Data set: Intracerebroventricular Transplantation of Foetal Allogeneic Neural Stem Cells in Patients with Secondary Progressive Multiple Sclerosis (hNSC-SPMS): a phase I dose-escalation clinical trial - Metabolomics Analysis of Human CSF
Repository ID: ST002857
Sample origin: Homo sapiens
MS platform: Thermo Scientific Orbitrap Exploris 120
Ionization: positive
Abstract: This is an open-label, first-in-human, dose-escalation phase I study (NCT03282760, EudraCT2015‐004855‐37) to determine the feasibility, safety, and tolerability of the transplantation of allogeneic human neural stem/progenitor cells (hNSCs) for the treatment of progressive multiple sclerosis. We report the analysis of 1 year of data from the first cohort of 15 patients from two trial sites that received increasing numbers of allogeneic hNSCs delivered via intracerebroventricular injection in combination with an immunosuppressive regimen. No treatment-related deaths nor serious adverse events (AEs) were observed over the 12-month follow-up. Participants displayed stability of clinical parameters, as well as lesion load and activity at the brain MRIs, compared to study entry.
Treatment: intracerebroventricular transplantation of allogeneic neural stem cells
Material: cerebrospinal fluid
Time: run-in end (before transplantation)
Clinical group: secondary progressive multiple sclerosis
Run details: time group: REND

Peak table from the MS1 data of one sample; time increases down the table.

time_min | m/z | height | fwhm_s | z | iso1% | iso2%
3.04 | 769.5940 | 1.4e5 | 8 | - | - | -
3.04 | 110.5218 | 5.2e4 | 5 | - | - | -
3.04 | 113.0711 | 5.0e5 | 1 | - | - | -
3.04 | 124.0871 | 4.0e5 | 1 | - | - | -
3.04 | 772.5855 | 6.9e4 | 14 | - | - | -
3.04 | 125.0711 | 5.1e4 | 4 | - | - | -
3.05 | 523.0977 | 5.4e5 | 1 | 1 | 35 | 27
3.05 | 114.0735 | 5.4e5 | 2 | - | - | -
3.05 | 657.1120 | 3.1e5 | 2 | 1 | 51 | 33
3.05 | 762.5922 | 2.6e5 | 13 | - | - | -
3.05 | 579.1060 | 1.3e5 | 2 | 1 | 49 | 29
3.05 | 613.1479 | 1.3e5 | 1 | - | - | -
3.05 | 744.5553 | 1.0e5 | 4 | 1 | 43 | -
3.05 | 563.0747 | 8.1e4 | 1 | 1 | 54 | -
3.05 | 618.1535 | 8.0e4 | 2 | 1 | 51 | -
3.05 | 744.5911 | 7.6e4 | 4 | 1 | 59 | -
3.05 | 507.0663 | 7.2e4 | 1 | - | - | -
3.05 | 546.1136 | 7.1e4 | 1 | - | - | -
3.05 | 475.0036 | 6.7e4 | 1 | - | - | -
3.05 | 261.1309 | 5.0e4 | 22 | - | - | -
3.05 | 745.1545 | 2.9e5 | 3 | 1 | 75 | 46
3.05 | 768.5909 | 2.7e5 | 15 | - | - | -
3.05 | 711.1282 | 2.3e5 | 1 | 1 | 58 | 41
3.05 | 704.5788 | 1.4e5 | 24 | - | - | -
3.05 | 725.0994 | 1.2e5 | 2 | 1 | 50 | 38
3.05 | 845.1131 | 9.9e4 | 4 | 1 | 68 | 57
3.05 | 742.5753 | 9.0e4 | 13 | 1 | 46 | -
3.05 | 734.5694 | 6.8e4 | 4 | - | - | -
3.05 | 813.6851 | 6.8e4 | 7 | - | - | -
3.05 | 639.1008 | 6.4e4 | 2 | - | - | -
3.05 | 746.6067 | 5.1e4 | 3 | 1 | 52 | -
3.05 | 814.6256 | 4.5e4 | 11 | - | - | -
3.06 | 799.1624 | 4.2e5 | 2 | 1 | 70 | 52
3.06 | 794.2070 | 3.2e5 | 3 | 1 | 74 | 62
3.06 | 788.6095 | 2.1e5 | 12 | - | - | -
3.06 | 840.1580 | 1.8e5 | 3 | 1 | 68 | 47
3.06 | 706.1727 | 1.7e5 | 2 | - | - | -
3.06 | 764.1599 | 1.5e5 | 1 | 1 | 71 | 56
3.06 | 762.1809 | 1.0e5 | 3 | 1 | 63 | -
3.06 | 727.1435 | 8.3e4 | 3 | - | - | -
3.06 | 728.1439 | 6.8e4 | 3 | 1 | 57 | -
3.06 | 743.1751 | 6.4e4 | 2 | 1 | 59 | -
3.06 | 568.1918 | 6.0e4 | 2 | - | - | -
3.06 | 573.1474 | 5.4e4 | 2 | 1 | 52 | -
3.06 | 778.2122 | 1.4e5 | 2 | 1 | 62 | 59
3.06 | 732.6104 | 4.7e4 | 13 | - | - | -
3.06 | 653.1247 | 4.6e4 | 4 | - | - | -
3.06 | 783.1674 | 2.5e5 | 3 | 1 | 66 | 52
3.07 | 80.0495 | 5.1e5 | 22 | - | - | -
3.07 | 105.9537 | 3.3e5 | 12 | - | - | -
3.07 | 797.5887 | 8.7e4 | 11 | - | - | -
3.08 | 103.9555 | 7.1e5 | 5 | - | - | -
3.08 | 294.9390 | 1.8e5 | 11 | - | - | -
3.08 | 929.2257 | 4.9e4 | 6 | 1 | 57 | 51
3.08 | 352.2911 | 4.7e4 | 4 | - | - | -
3.08 | 822.0915 | 5.0e4 | 3 | 2 | 91 | -
3.09 | 619.0986 | 3.6e5 | 2 | 1 | 48 | 32
3.09 | 614.1430 | 3.1e5 | 2 | 1 | 45 | 30
3.09 | 690.1412 | 6.4e4 | 2 | 1 | 46 | -
3.09 | 784.0775 | 1.4e5 | 10 | - | - | -
3.09 | 498.9015 | 8.0e4 | 11 | - | - | -
3.09 | 216.9227 | 7.1e4 | 12 | - | - | -
3.09 | 695.0967 | 7.0e4 | 2 | 1 | 46 | -
3.09 | 805.0536 | 5.4e4 | 7 | - | - | -
3.10 | 796.0770 | 1.9e5 | 12 | 1 | 63 | -
3.10 | 806.0612 | 1.4e5 | 12 | - | - | -
3.10 | 770.0625 | 9.8e4 | 10 | - | - | -
3.10 | 819.0691 | 9.4e4 | 11 | - | - | -
3.10 | 113.0711 | 4.4e5 | 2 | - | - | -
3.10 | 124.0871 | 3.8e5 | 2 | - | - | -
3.10 | 83.0605 | 2.5e5 | 2 | - | - | -
3.10 | 387.1326 | 2.1e5 | 1 | - | - | -
3.10 | 369.1218 | 9.3e4 | 1 | - | - | -
3.11 | 109.0226 | 5.0e4 | 4 | - | - | -
3.11 | 597.1169 | 1.0e5 | 2 | 1 | 61 | 33
3.11 | 237.0801 | 9.8e4 | 1 | - | - | -
3.11 | 226.1801 | 7.3e4 | 1 | - | - | -
3.11 | 100.1123 | 6.8e4 | 21 | - | - | -
3.11 | 110.5217 | 5.2e4 | 2 | - | - | -
3.11 | 408.3088 | 4.8e4 | 1 | - | - | -
3.11 | 840.1579 | 2.9e5 | 2 | 1 | 65 | 59
3.11 | 845.1133 | 2.6e5 | 2 | 1 | 65 | 64
3.11 | 413.3239 | 1.2e5 | 2 | - | - | -
3.11 | 449.1134 | 8.2e4 | 1 | - | - | -
3.11 | 515.1024 | 7.6e4 | 1 | - | - | -
3.11 | 827.5524 | 5.7e4 | 10 | 1 | 73 | -
3.12 | 429.0888 | 2.7e5 | 2 | 1 | 34 | 22
3.12 | 821.5887 | 7.6e4 | 16 | - | - | -
3.12 | 898.5552 | 5.6e4 | 18 | - | - | -
3.12 | 455.3345 | 5.1e5 | 2 | 1 | 29 | -
3.12 | 447.0997 | 4.5e5 | 2 | 1 | 27 | 18
3.12 | 469.0812 | 9.0e4 | 1 | - | - | -
3.12 | 557.1525 | 4.4e4 | 2 | - | - | -
3.13 | 113.0711 | 5.7e5 | 1 | - | - | -
3.13 | 769.5607 | 1.1e5 | 10 | - | - | -
3.13 | 170.0964 | 8.9e4 | 22 | - | - | -
3.13 | 553.1972 | 7.9e4 | 2 | - | - | -
3.13 | 833.0839 | 4.6e4 | 1 | - | - | -
3.14 | 124.0870 | 3.3e5 | 2 | - | - | -
3.14 | 83.0605 | 3.1e5 | 2 | - | - | -
3.14 | 343.2858 | 1.3e5 | 11 | - | - | -
3.14 | 87.0918 | 1.3e5 | 2 | - | - | -
3.14 | 369.2975 | 9.0e4 | 2 | - | - | -
3.14 | 857.2071 | 8.1e4 | 6 | 1 | 48 | -
3.14 | 854.2101 | 7.6e4 | 2 | - | - | -
3.14 | 859.1652 | 7.5e4 | 2 | - | - | -
3.14 | 860.1660 | 7.2e4 | 2 | 1 | 83 | 39
3.14 | 101.0712 | 6.7e4 | 1 | - | - | -
3.14 | 552.1972 | 2.0e5 | 2 | - | - | -
3.14 | 781.1883 | 1.1e5 | 4 | 1 | 61 | 56
3.15 | 103.9554 | 5.6e5 | 1 | - | - | -
3.15 | 776.2329 | 1.2e5 | 4 | 1 | 75 | 63
3.15 | 135.0030 | 1.2e5 | 11 | - | - | -
3.15 | 709.1486 | 1.2e5 | 4 | 1 | 58 | -
3.16 | 110.5218 | 5.8e4 | 2 | - | - | -
3.16 | 521.2036 | 3.1e5 | 2 | 1 | 38 | 18
3.17 | 103.9554 | 6.0e5 | 2 | - | - | -
3.17 | 228.1958 | 4.9e4 | 1 | - | - | -
3.17 | 614.1431 | 3.3e5 | 2 | 1 | 54 | 34
3.17 | 597.1165 | 1.2e5 | 1 | 1 | 51 | 46
3.18 | 343.7875 | 6.6e4 | 6 | - | - | -
3.18 | 818.0615 | 4.5e4 | 11 | - | - | -
3.18 | 917.1530 | 7.3e4 | 2 | - | - | -
3.19 | 571.1682 | 1.1e5 | 2 | 1 | 34 | -
3.19 | 182.9851 | 1.3e5 | 21 | - | - | -
3.20 | 103.9555 | 5.5e5 | 4 | - | - | -
3.20 | 764.1598 | 5.4e4 | 2 | 1 | 56 | -
3.20 | 815.5524 | 4.6e4 | 7 | - | - | -
3.20 | 799.5765 | 4.5e4 | 10 | 2 | 64 | -
3.20 | 820.0767 | 1.0e5 | 12 | - | - | -
3.21 | 83.0605 | 1.7e5 | 1 | - | - | -
3.22 | 597.1168 | 1.0e5 | 2 | 1 | 46 | -
3.22 | 110.5219 | 5.5e4 | 2 | - | - | -
3.22 | 110.0202 | 6.4e5 | 22 | - | - | -
3.23 | 579.1060 | 7.6e4 | 4 | - | - | -
3.23 | 799.1627 | 6.8e4 | 4 | - | - | -
3.23 | 840.1577 | 4.9e4 | 2 | 1 | 68 | 70
3.23 | 845.1136 | 4.6e4 | 1 | 1 | 65 | -
3.23 | 113.0711 | 4.5e5 | 1 | - | - | -
3.23 | 124.0870 | 4.3e5 | 1 | - | - | -
3.23 | 83.0605 | 2.9e5 | 1 | - | - | -
3.23 | 521.2037 | 1.2e5 | 1 | - | - | -
3.23 | 87.0918 | 1.1e5 | 4 | - | - | -
3.23 | 141.9587 | 4.9e4 | 12 | - | - | -
3.24 | 859.1643 | 8.3e4 | 4 | 1 | 64 | 47
3.24 | 140.0683 | 1.4e5 | 2 | - | - | -
3.24 | 248.1476 | 8.7e4 | 2 | - | - | -
3.24 | 917.1533 | 6.6e4 | 4 | 1 | 77 | 81
3.24 | 766.5369 | 5.1e4 | 4 | - | - | -
3.25 | 669.2415 | 3.8e5 | 3 | 1 | 57 | 31
3.25 | 664.2861 | 3.4e5 | 3 | - | - | -
3.25 | 479.3710 | 6.2e4 | 2 | - | - | -
3.25 | 267.2683 | 5.4e4 | 2 | - | - | -
3.25 | 931.2050 | 5.1e4 | 4 | 1 | 89 | 55
3.25 | 695.0967 | 7.0e5 | 1 | 1 | 54 | 43
3.25 | 630.1747 | 4.8e5 | 2 | 1 | 49 | 31
3.25 | 635.1301 | 3.6e5 | 2 | 1 | 50 | 29
3.25 | 703.1174 | 1.6e5 | 2 | 1 | 48 | 31
3.25 | 657.1129 | 8.5e4 | 2 | 1 | 62 | -
3.25 | 639.1013 | 8.3e4 | 2 | 1 | 52 | -
3.26 | 763.0842 | 1.4e5 | 2 | 1 | 54 | 40
3.26 | 778.2119 | 8.3e4 | 2 | - | - | -
3.26 | 103.9556 | 3.5e5 | 1 | - | - | -
3.26 | 667.1768 | 2.7e5 | 3 | - | - | -
3.26 | 783.1671 | 2.0e5 | 3 | 1 | 69 | 48
3.26 | 665.2869 | 1.9e5 | 3 | 1 | 49 | 22
3.26 | 655.1042 | 9.7e4 | 1 | 1 | 52 | -
3.26 | 779.2123 | 7.0e4 | 2 | 1 | 70 | -
3.26 | 580.1060 | 4.7e4 | 4 | 1 | 53 | -
3.27 | 710.1679 | 5.6e4 | 3 | 1 | 48 | -
3.27 | 595.1375 | 3.2e5 | 3 | 1 | 51 | -
3.27 | 124.0871 | 3.1e5 | 1 | - | - | -
3.27 | 114.0735 | 2.6e5 | 3 | - | - | -
3.27 | 775.1569 | 1.0e5 | 2 | 1 | 73 | 51
3.27 | 165.1135 | 4.9e4 | 2 | - | - | -
3.28 | 912.1979 | 1.9e5 | 3 | 1 | 86 | 66
3.28 | 668.1775 | 1.6e5 | 3 | 1 | 69 | 34
3.28 | 743.1750 | 6.7e4 | 2 | - | - | -
3.28 | 709.1675 | 1.3e5 | 7 | - | - | -
3.28 | 853.2305 | 5.0e4 | 2 | - | - | -
3.28 | 852.2303 | 4.9e4 | 2 | - | - | -
3.29 | 845.1130 | 9.5e4 | 1 | - | - | -
3.29 | 858.1858 | 7.9e4 | 2 | 1 | 71 | -
3.29 | 744.1764 | 5.6e4 | 1 | - | - | -
3.29 | 89.5068 | 1.8e5 | 23 | - | - | -
3.29 | 614.1439 | 7.0e5 | 4 | 1 | 59 | 45
3.29 | 618.1199 | 1.7e5 | 2 | - | - | -
3.29 | 309.0249 | 1.1e5 | 2 | - | - | -
3.30 | 665.0879 | 2.1e5 | 1 | - | - | -
3.30 | 80.0369 | 1.9e5 | 8 | - | - | -
3.31 | 299.0617 | 5.7e5 | 2 | - | - | -
3.31 | 618.1280 | 3.9e5 | 2 | - | - | -
3.31 | 167.0554 | 3.8e5 | 2 | - | - | -
3.31 | 322.0777 | 3.2e5 | 3 | - | - | -
3.31 | 149.0449 | 3.0e5 | 2 | - | - | -
3.31 | 207.0325 | 2.8e5 | 2 | - | - | -
3.31 | 190.0714 | 2.6e5 | 2 | - | - | -
3.31 | 375.0950 | 2.6e5 | 3 | - | - | -
3.31 | 620.1249 | 1.9e5 | 2 | - | - | -
3.31 | 770.1257 | 1.5e5 | 1 | - | - | -
3.31 | 429.0886 | 5.7e5 | 2 | 1 | 24 | -
3.31 | 264.0902 | 5.1e5 | 2 | - | - | -
3.31 | 617.1201 | 3.6e5 | 4 | - | - | -
3.31 | 373.0807 | 3.6e5 | 2 | - | - | -
3.31 | 225.0428 | 2.7e5 | 2 | - | - | -
3.31 | 281.0519 | 2.5e5 | 2 | - | - | -
3.31 | 243.0711 | 2.3e5 | 2 | - | - | -
3.31 | 382.0444 | 1.9e5 | 3 | - | - | -
3.31 | 298.0819 | 1.8e5 | 3 | - | - | -
3.31 | 299.0792 | 1.5e5 | 3 | - | - | -
3.31 | 147.0651 | 9.2e4 | 2 | - | - | -
3.32 | 308.0257 | 5.4e5 | 3 | - | - | -
3.32 | 359.0284 | 3.7e5 | 2 | 1 | 25 | -
3.32 | 242.0738 | 3.0e5 | 2 | - | - | -
3.32 | 249.0584 | 2.2e5 | 2 | - | - | -
3.32 | 150.1277 | 1.3e5 | 3 | - | - | -
3.32 | 207.0300 | 1.1e5 | 4 | - | - | -
3.32 | 654.2099 | 3.5e5 | 2 | 1 | 64 | -
3.32 | 769.1249 | 2.3e5 | 3 | - | - | -
3.32 | 873.5433 | 1.9e5 | 2 | - | - | -
3.32 | 73.0465 | 1.9e5 | 2 | - | - | -
3.32 | 281.0470 | 1.6e5 | 2 | - | - | -
3.32 | 341.0179 | 1.1e5 | 2 | - | - | -
3.33 | 69.0447 | 1.9e5 | 3 | - | - | -
3.33 | 79.0291 | 1.4e5 | 3 | - | - | -
3.33 | 521.1365 | 1.5e5 | 1 | - | - | -
3.33 | 519.1389 | 4.1e5 | 5 | - | - | -
3.33 | 102.1279 | 3.0e5 | 26 | - | - | -
3.33 | 447.0996 | 2.1e5 | 1 | - | - | -
3.33 | 130.1591 | 1.6e5 | 1 | - | - | -
3.33 | 796.5821 | 1.3e5 | 2 | - | - | -
3.33 | 595.1380 | 1.2e5 | 1 | - | - | -
3.33 | 820.5809 | 1.2e5 | 1 | - | - | -
3.33 | 733.5580 | 1.1e5 | 1 | - | - | -
3.33 | 856.5832 | 9.3e4 | 3 | - | - | -
3.33 | 213.1417 | 8.9e4 | 1 | - | - | -
3.33 | 67.0416 | 8.3e4 | 2 | - | - | -
3.34 | 123.9645 | 4.9e5 | 2 | - | - | -
3.34 | 561.1281 | 4.0e5 | 20 | 1 | 42 | 14
3.34 | 793.0529 | 1.8e5 | 1 | - | - | -
3.34 | 537.1501 | 1.6e5 | 3 | 1 | 35 | -
3.34 | 687.1830 | 1.2e5 | 2 | 1 | 65 | -
3.34 | 789.6194 | 4.8e4 | 1 | - | - | -
3.34 | 80.0495 | 5.0e5 | 3 | - | - | -
3.34 | 782.0615 | 1.8e5 | 1 | - | - | -
3.34 | 912.1980 | 1.1e5 | 1 | - | - | -
3.34 | 480.1571 | 9.6e4 | 3 | - | - | -
3.34 | 343.2858 | 9.2e4 | 1 | - | - | -
3.34 | 688.1617 | 6.6e4 | 2 | 1 | 55 | -
3.34 | 147.9774 | 6.2e4 | 1 | - | - | -
3.34 | 915.1962 | 5.0e4 | 1 | - | - | -
3.35 | 780.1910 | 5.4e5 | 2 | 1 | 76 | 52
3.35 | 686.1830 | 1.3e5 | 2 | - | - | -
3.35 | 145.9792 | 1.1e5 | 2 | - | - | -
3.35 | 788.5573 | 6.5e4 | 5 | - | - | -
3.35 | 671.1355 | 5.0e4 | 1 | - | - | -
3.35 | 765.5585 | 4.5e4 | 18 | - | - | -
3.35 | 693.1174 | 2.1e5 | 1 | 1 | 46 | 31
3.35 | 745.1545 | 1.3e5 | 8 | - | - | -
3.35 | 746.1548 | 1.2e5 | 2 | 1 | 76 | 36
3.35 | 792.5895 | 6.9e4 | 1 | 1 | 45 | -
3.36 | 140.0683 | 2.2e5 | 2 | - | - | -
3.36 | 791.5759 | 1.0e5 | 4 | - | - | -
3.36 | 917.1533 | 8.6e4 | 3 | - | - | -
3.36 | 919.1531 | 5.5e4 | 2 | 1 | 85 | -
3.36 | 248.1476 | 1.7e5 | 3 | 2 | 26 | -
3.37 | 381.2977 | 6.4e5 | 2 | 1 | 20 | -
3.37 | 124.0871 | 5.4e5 | 1 | - | - | -
3.37 | 113.0711 | 4.5e5 | 1 | - | - | -
3.37 | 386.2751 | 1.3e5 | 2 | - | - | -
3.37 | 464.1304 | 1.3e5 | 16 | - | - | -
3.37 | 267.2683 | 1.0e5 | 2 | - | - | -
3.37 | 739.6065 | 9.9e4 | 1 | 1 | 55 | -
3.37 | 179.0928 | 9.7e4 | 1 | - | - | -
3.37 | 108.0684 | 6.3e4 | 1 | - | - | -
3.37 | 161.0822 | 6.2e4 | 1 | - | - | -
3.37 | 160.0744 | 5.4e4 | 2 | - | - | -
3.37 | 449.2852 | 5.3e4 | 1 | - | - | -
3.37 | 299.2580 | 5.1e4 | 3 | - | - | -
3.38 | 766.5367 | 5.5e4 | 4 | - | - | -
3.39 | 845.1132 | 1.3e5 | 2 | 1 | 70 | 53
3.39 | 817.1937 | 3.6e5 | 6 | 1 | 69 | 57
3.39 | 619.0986 | 2.1e5 | 2 | 1 | 52 | 36
3.39 | 805.1495 | 5.9e4 | 1 | - | - | -
3.39 | 269.2112 | 5.0e4 | 4 | - | - | -
3.39 | 807.2444 | 4.8e4 | 1 | - | - | -
3.40 | 145.9855 | 6.6e5 | 8 | - | - | -
3.40 | 614.1433 | 2.3e5 | 2 | 1 | 41 | 41
3.40 | 626.2159 | 1.3e5 | 2 | 1 | 51 | -
3.40 | 840.1575 | 9.4e4 | 1 | 1 | 68 | 52
3.40 | 806.2440 | 5.0e4 | 2 | - | - | -
3.40 | 85.0762 | 6.8e5 | 1 | - | - | -
3.40 | 124.0870 | 5.6e5 | 1 | - | - | -
3.40 | 83.0605 | 5.2e5 | 3 | - | - | -
3.40 | 113.0711 | 4.7e5 | 1 | - | - | -
3.40 | 87.0918 | 1.7e5 | 1 | - | - | -
3.40 | 770.5683 | 8.4e4 | 16 | - | - | -
3.40 | 880.2637 | 6.4e4 | 3 | 1 | 74 | 75
3.42 | 702.2141 | 3.3e5 | 3 | 1 | 57 | 40
3.42 | 147.9837 | 3.2e5 | 10 | - | - | -
3.42 | 770.0624 | 7.0e4 | 4 | - | - | -
3.42 | 147.9774 | 6.6e4 | 18 | - | - | -
3.42 | 821.0845 | 5.1e4 | 12 | - | - | -
3.42 | 707.1695 | 3.5e5 | 3 | 1 | 60 | 45
3.42 | 793.0536 | 1.4e5 | 6 | - | - | -
3.42 | 771.0701 | 7.2e4 | 9 | - | - | -
3.42 | 124.0871 | 6.5e5 | 1 | - | - | -
3.42 | 113.0711 | 5.3e5 | 1 | - | - | -
3.42 | 675.4235 | 2.2e5 | 3 | 1 | 50 | 13
3.42 | 271.2268 | 8.0e4 | 2 | - | - | -
3.42 | 554.1401 | 4.8e4 | 2 | - | - | -
3.43 | 670.4684 | 1.9e5 | 3 | 1 | 48 | 12
3.43 | 521.1186 | 7.8e4 | 2 | 1 | 38 | -
3.43 | 559.0953 | 6.3e4 | 2 | - | - | -
3.43 | 728.1441 | 4.7e4 | 5 | - | - | -
3.44 | 110.5218 | 4.6e4 | 2 | - | - | -
3.44 | 836.1241 | 9.5e4 | 2 | 1 | 56 | 40
3.45 | 85.0761 | 4.1e5 | 2 | - | - | -
3.45 | 835.1239 | 1.0e5 | 3 | - | - | -
3.45 | 727.1433 | 8.1e4 | 4 | - | - | -
3.45 | 744.5909 | 5.5e4 | 7 | - | - | -
3.45 | 859.1293 | 5.0e4 | 3 | 1 | 79 | -
3.46 | 917.1533 | 4.9e5 | 3 | 1 | 92 | 66
3.46 | 878.1611 | 7.4e4 | 3 | - | - | -
3.46 | 772.5855 | 6.8e4 | 14 | 1 | 53 | -
3.46 | 100.1123 | 6.0e4 | 17 | - | - | -
3.46 | 796.6211 | 5.6e4 | 16 | - | - | -
3.46 | 770.6052 | 5.1e4 | 5 | - | - | -
3.46 | 725.1441 | 4.5e4 | 2 | - | - | -
3.46 | 124.0871 | 7.7e5 | 1 | - | - | -
3.46 | 83.0605 | 4.3e5 | 2 | - | - | -
3.46 | 163.0978 | 1.9e5 | 2 | - | - | -
3.46 | 693.1175 | 1.3e5 | 2 | 1 | 57 | 37
3.46 | 107.0606 | 8.7e4 | 3 | - | - | -
3.46 | 797.0845 | 6.7e4 | 13 | - | - | -
3.46 | 176.1056 | 6.6e4 | 2 | - | - | -
3.46 | 855.1753 | 6.2e4 | 2 | 1 | 55 | -
3.46 | 149.0822 | 5.7e4 | 3 | - | - | -
3.46 | 942.5415 | 5.0e4 | 2 | - | - | -
3.47 | 854.1742 | 6.3e4 | 3 | - | - | -
3.47 | 877.1603 | 1.1e5 | 3 | - | - | -
3.47 | 688.1620 | 9.5e4 | 3 | 1 | 70 | -
3.47 | 776.2328 | 8.5e4 | 8 | 1 | 65 | -
3.47 | 879.1593 | 6.5e4 | 3 | 1 | 70 | -
3.47 | 103.9555 | 3.5e5 | 12 | - | - | -
3.47 | 855.2065 | 8.2e4 | 5 | 1 | 75 | -
3.47 | 797.5887 | 5.7e4 | 17 | - | - | -
3.47 | 821.5888 | 4.7e4 | 6 | 1 | 41 | -
3.48 | 851.2526 | 6.1e4 | 5 | - | - | -
3.49 | 124.0871 | 3.4e5 | 1 | - | - | -
3.49 | 87.0918 | 1.2e5 | 1 | - | - | -
3.49 | 329.1596 | 9.7e4 | 20 | - | - | -
3.49 | 850.2515 | 7.7e4 | 6 | - | - | -
3.49 | 950.2861 | 6.1e4 | 6 | 1 | 83 | -
3.50 | 738.3049 | 1.3e5 | 4 | - | - | -
3.50 | 760.2019 | 6.5e4 | 5 | 1 | 65 | 44
3.50 | 740.3033 | 5.3e4 | 4 | - | - | -
3.51 | 743.2605 | 1.8e5 | 4 | 1 | 74 | 42
3.51 | 892.2316 | 9.3e4 | 7 | - | - | -
3.51 | 299.2581 | 4.7e4 | 5 | - | - | -
3.51 | 124.0871 | 7.7e5 | 1 | - | - | -
3.51 | 163.0978 | 3.1e5 | 1 | - | - | -
3.51 | 87.0918 | 2.0e5 | 1 | - | - | -
3.51 | 179.0927 | 1.2e5 | 1 | - | - | -
3.51 | 739.3061 | 9.5e4 | 4 | - | - | -
3.51 | 149.0822 | 8.2e4 | 3 | - | - | -
3.51 | 161.0822 | 7.4e4 | 3 | - | - | -
3.51 | 690.1594 | 5.2e4 | 5 | - | - | -
3.51 | 671.1354 | 4.8e4 | 2 | - | - | -
3.52 | 789.6203 | 5.6e4 | 10 | - | - | -
3.53 | 890.2340 | 2.0e5 | 6 | - | - | -
3.53 | 529.0846 | 1.1e5 | 3 | 1 | 40 | 19
3.53 | 524.1293 | 9.4e4 | 3 | 1 | 43 | 25
3.53 | 723.1640 | 8.7e4 | 2 | - | - | -
3.53 | 703.4549 | 8.1e4 | 3 | 1 | 56 | -
3.53 | 718.2086 | 6.7e4 | 2 | - | - | -
3.53 | 669.1750 | 5.0e4 | 6 | - | - | -
3.53 | 889.2332 | 2.2e5 | 7 | - | - | -
3.53 | 784.0776 | 7.8e4 | 6 | - | - | -
3.53 | 952.3036 | 6.8e4 | 5 | - | - | -
3.53 | 698.4999 | 6.2e4 | 4 | 1 | 43 | -
3.53 | 507.1024 | 4.8e4 | 3 | - | - | -
3.54 | 83.0605 | 4.5e5 | 2 | - | - | -
3.54 | 128.1184 | 2.8e5 | 2 | - | - | -
3.54 | 87.0918 | 2.7e5 | 1 | - | - | -
3.54 | 126.1027 | 2.6e5 | 2 | - | - | -
3.54 | 111.0919 | 2.1e5 | 2 | - | - | -
3.54 | 767.1362 | 1.6e5 | 3 | 1 | 64 | 43
3.54 | 112.0871 | 1.4e5 | 2 | - | - | -
3.54 | 667.1771 | 1.2e5 | 4 | - | - | -
3.54 | 101.0712 | 1.1e5 | 1 | - | - | -
3.54 | 88.0758 | 6.2e4 | 8 | - | - | -
3.54 | 891.2323 | 1.5e5 | 7 | - | - | -
3.54 | 595.1548 | 8.0e4 | 3 | - | - | -
3.54 | 431.0680 | 6.1e4 | 2 | - | - | -
3.54 | 954.3020 | 5.0e4 | 8 | - | - | -
3.55 | 780.1914 | 5.6e5 | 2 | 1 | 65 | 59
3.55 | 668.1774 | 6.3e4 | 5 | - | - | -
3.55 | 893.2311 | 5.0e4 | 8 | - | - | -
3.56 | 124.0870 | 6.3e5 | 1 | - | - | -
